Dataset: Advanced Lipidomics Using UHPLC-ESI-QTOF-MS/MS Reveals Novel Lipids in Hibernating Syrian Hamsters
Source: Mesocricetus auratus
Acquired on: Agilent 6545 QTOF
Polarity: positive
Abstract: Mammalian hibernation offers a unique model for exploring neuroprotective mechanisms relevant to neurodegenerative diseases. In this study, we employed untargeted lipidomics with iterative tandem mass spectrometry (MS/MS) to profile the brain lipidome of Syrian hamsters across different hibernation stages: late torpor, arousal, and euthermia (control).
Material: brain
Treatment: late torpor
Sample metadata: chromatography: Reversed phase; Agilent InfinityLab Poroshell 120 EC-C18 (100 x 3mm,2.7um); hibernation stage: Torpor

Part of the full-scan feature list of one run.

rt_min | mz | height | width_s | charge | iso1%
0.94 | 379.247 | 1.3e3 | 17 | - | -
0.94 | 489.318 | 1.2e3 | 10 | - | -
0.94 | 292.191 | 1.2e3 | 7 | - | -
0.94 | 197.118 | 1.2e3 | 6 | - | -
0.94 | 501.262 | 1.1e3 | 5 | - | -
0.94 | 437.298 | 1.0e3 | 11 | - | -
0.94 | 347.261 | 7.8e2 | 6 | - | -
0.95 | 441.296 | 5.2e3 | 7 | 1 | 28
0.95 | 351.194 | 4.9e3 | 7 | - | -
0.95 | 335.220 | 4.8e3 | 13 | 1 | 25
0.95 | 457.291 | 3.8e3 | 9 | 1 | 32
0.95 | 419.276 | 2.6e3 | 11 | - | -
0.95 | 500.378 | 2.4e3 | 11 | - | -
0.95 | 652.383 | 2.0e3 | 8 | 1 | 48
0.95 | 346.258 | 1.9e3 | 13 | - | -
0.95 | 510.283 | 1.8e3 | 10 | - | -
0.95 | 419.185 | 1.7e3 | 7 | - | -
0.95 | 300.253 | 1.7e3 | 5 | - | -
0.95 | 375.213 | 1.6e3 | 5 | - | -
0.95 | 521.351 | 1.4e3 | 8 | - | -
0.95 | 501.318 | 1.4e3 | 11 | - | -
0.95 | 347.221 | 1.1e3 | 16 | - | -
0.95 | 345.240 | 1.1e3 | 16 | - | -
0.95 | 519.332 | 9.6e2 | 7 | - | -
0.97 | 439.280 | 5.6e3 | 7 | 1 | 35
0.97 | 508.267 | 2.8e3 | 9 | 1 | 42
0.97 | 254.185 | 2.8e3 | 6 | - | -
0.97 | 383.219 | 2.4e3 | 9 | - | -
0.97 | 419.311 | 2.1e3 | 11 | - | -
0.97 | 363.216 | 1.9e3 | 10 | - | -
0.97 | 510.318 | 1.9e3 | 7 | - | -
0.97 | 161.130 | 1.6e3 | 19 | - | -
0.97 | 568.324 | 1.5e3 | 11 | - | -
0.97 | 381.203 | 1.5e3 | 11 | - | -
0.97 | 526.315 | 1.5e3 | 6 | - | -
0.97 | 312.253 | 1.4e3 | 5 | - | -
0.97 | 552.330 | 1.3e3 | 15 | - | -
0.97 | 596.319 | 1.3e3 | 9 | - | -
0.97 | 313.213 | 1.3e3 | 6 | - | -
0.97 | 499.301 | 1.3e3 | 10 | - | -
0.97 | 353.170 | 1.2e3 | 9 | - | -
0.97 | 578.309 | 1.2e3 | 12 | - | -
0.97 | 195.137 | 1.2e3 | 12 | - | -
0.97 | 428.296 | 1.1e3 | 7 | - | -
0.97 | 403.209 | 1.0e3 | 9 | - | -
0.97 | 366.234 | 1.0e3 | 7 | - | -
0.97 | 487.346 | 9.7e2 | 25 | - | -
0.97 | 477.303 | 8.7e2 | 6 | - | -
0.97 | 472.335 | 7.8e2 | 6 | - | -
0.99 | 255.170 | 4.9e3 | 5 | - | -
0.99 | 383.252 | 4.6e3 | 8 | - | -
0.99 | 455.275 | 3.9e3 | 9 | 1 | 36
0.99 | 349.178 | 3.2e3 | 7 | - | -
0.99 | 401.265 | 2.7e3 | 11 | - | -
0.99 | 399.215 | 2.5e3 | 9 | - | -
0.99 | 467.311 | 2.1e3 | 12 | - | -
0.99 | 469.327 | 1.9e3 | 10 | - | -
0.99 | 708.442 | 1.8e3 | 8 | - | -
0.99 | 558.422 | 1.8e3 | 6 | - | -
0.99 | 638.366 | 1.8e3 | 8 | - | -
0.99 | 505.368 | 1.8e3 | 7 | - | -
0.99 | 381.227 | 1.7e3 | 16 | - | -
0.99 | 485.322 | 1.6e3 | 12 | - | -
0.99 | 694.425 | 1.6e3 | 8 | - | -
0.99 | 343.224 | 1.5e3 | 12 | - | -
0.99 | 443.238 | 1.5e3 | 12 | - | -
0.99 | 549.389 | 1.5e3 | 6 | - | -
0.99 | 432.283 | 1.5e3 | 4 | - | -
0.99 | 415.275 | 1.4e3 | 14 | - | -
0.99 | 439.315 | 1.4e3 | 8 | - | -
0.99 | 465.295 | 1.4e3 | 7 | - | -
0.99 | 444.306 | 1.3e3 | 12 | - | -
0.99 | 636.351 | 1.3e3 | 6 | - | -
0.99 | 437.264 | 1.3e3 | 10 | - | -
0.99 | 423.284 | 1.3e3 | 21 | - | -
0.99 | 461.322 | 1.3e3 | 29 | - | -
0.99 | 427.244 | 1.3e3 | 16 | - | -
0.99 | 275.200 | 1.3e3 | 10 | - | -
0.99 | 668.377 | 1.2e3 | 10 | - | -
0.99 | 378.283 | 1.2e3 | 7 | - | -
0.99 | 710.424 | 1.2e3 | 11 | - | -
0.99 | 450.266 | 1.1e3 | 11 | - | -
0.99 | 351.252 | 1.1e3 | 10 | - | -
0.99 | 471.343 | 1.1e3 | 28 | - | -
0.99 | 430.308 | 1.1e3 | 8 | - | -
0.99 | 594.304 | 1.0e3 | 13 | - | -
0.99 | 608.319 | 9.9e2 | 8 | - | -
0.99 | 404.243 | 9.7e2 | 6 | - | -
0.99 | 467.267 | 9.7e2 | 5 | - | -
0.99 | 538.314 | 9.5e2 | 8 | - | -
0.99 | 692.411 | 9.3e2 | 13 | - | -
0.99 | 564.356 | 9.1e2 | 9 | - | -
0.99 | 355.223 | 9.0e2 | 16 | - | -
0.99 | 298.244 | 8.6e2 | 11 | - | -
0.99 | 208.133 | 8.4e2 | 13 | - | -
0.99 | 446.319 | 7.9e2 | 9 | - | -
1.00 | 367.188 | 5.2e3 | 11 | 1 | 20
1.00 | 337.234 | 5.1e3 | 12 | 1 | 22
1.00 | 401.303 | 3.5e3 | 20 | - | -
1.00 | 313.237 | 3.0e3 | 13 | - | -
